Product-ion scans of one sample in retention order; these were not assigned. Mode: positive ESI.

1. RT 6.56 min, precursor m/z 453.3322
453.336/100 | 451.231/9 | 450.358/8 | 412.994/6 | 385.767/7 | 371.179/7 | 342.759/11 | 339.067/6 | 336.811/10 | 282.797/8 | 237.973/7 | 226.948/7 | 188.036/23 | 187.038/58

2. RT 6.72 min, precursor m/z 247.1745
247.171/12 | 190.113/5 | 181.974/4 | 137.967/4 | 125.087/13 | 124.087/100 | 80.948/7

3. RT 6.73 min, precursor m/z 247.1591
185.889/5 | 165.111/14 | 148.084/9 | 129.926/5 | 125.083/4 | 124.088/100

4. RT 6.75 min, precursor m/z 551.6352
551.635/100 | 386.287/10 | 371.892/13 | 347.147/13 | 305.222/9 | 298.350/9 | 296.332/13 | 282.277/15 | 279.113/9 | 251.166/13 | 196.863/8 | 133.084/10 | 107.967/9 | 98.915/9

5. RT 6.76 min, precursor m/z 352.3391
352.338/46 | 329.324/100 | 311.304/8 | 251.268/16 | 193.838/8 | 175.152/13 | 161.135/8 | 127.096/9 | 103.057/8 | 100.121/8 | 100.060/14 | 99.062/11 | 80.949/8 | 75.024/13

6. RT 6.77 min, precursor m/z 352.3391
350.175/15 | 330.328/13 | 329.325/100 | 329.223/10 | 312.302/9 | 305.245/10 | 293.213/10 | 218.915/15 | 193.084/11 | 145.106/17 | 124.038/9 | 119.087/9 | 105.072/9 | 91.061/10

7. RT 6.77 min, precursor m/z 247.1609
230.144/6 | 189.111/5 | 182.968/7 | 181.979/7 | 165.111/6 | 148.086/16 | 125.093/7 | 124.086/100 | 107.970/14

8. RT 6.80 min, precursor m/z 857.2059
857.204/37 | 855.211/100 | 374.101/4 | 373.099/4 | 356.074/4 | 269.804/4

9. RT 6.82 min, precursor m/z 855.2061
855.209/100 | 449.115/9 | 447.122/14 | 445.120/19 | 437.193/10 | 429.085/16 | 373.093/13 | 371.108/10 | 371.069/8 | 360.023/9 | 356.077/9 | 355.079/10 | 222.083/9 | 149.041/10

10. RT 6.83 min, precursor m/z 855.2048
855.204/100 | 852.236/13 | 851.843/9 | 799.108/10 | 479.937/9 | 447.122/11 | 446.121/12 | 445.127/17 | 371.106/12 | 362.060/11 | 299.072/11 | 295.050/13 | 281.053/12 | 225.046/14

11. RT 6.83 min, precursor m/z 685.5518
685.558/100 | 683.608/6 | 476.969/6 | 431.036/6 | 430.316/10 | 406.320/5 | 386.707/5 | 321.965/5 | 318.217/8 | 317.902/7 | 317.206/52 | 256.827/5 | 218.901/5 | 206.892/7

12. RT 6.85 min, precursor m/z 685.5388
619.525/20 | 561.963/18 | 511.942/17 | 391.765/18 | 381.375/18 | 379.974/22 | 372.214/17 | 317.210/100 | 315.198/18 | 239.079/17 | 236.996/19 | 226.964/20 | 217.077/17 | 140.900/21

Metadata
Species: Homo sapiens
Instrument: maXis
Preparation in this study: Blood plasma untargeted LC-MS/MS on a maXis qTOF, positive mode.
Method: LC-MS/MS positive mode maXis
Material: blood plasma
Treatment: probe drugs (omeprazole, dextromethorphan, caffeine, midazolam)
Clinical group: before antibiotics
Time: 120 min after dosing
Project: INN - Drug Metabolism Blood
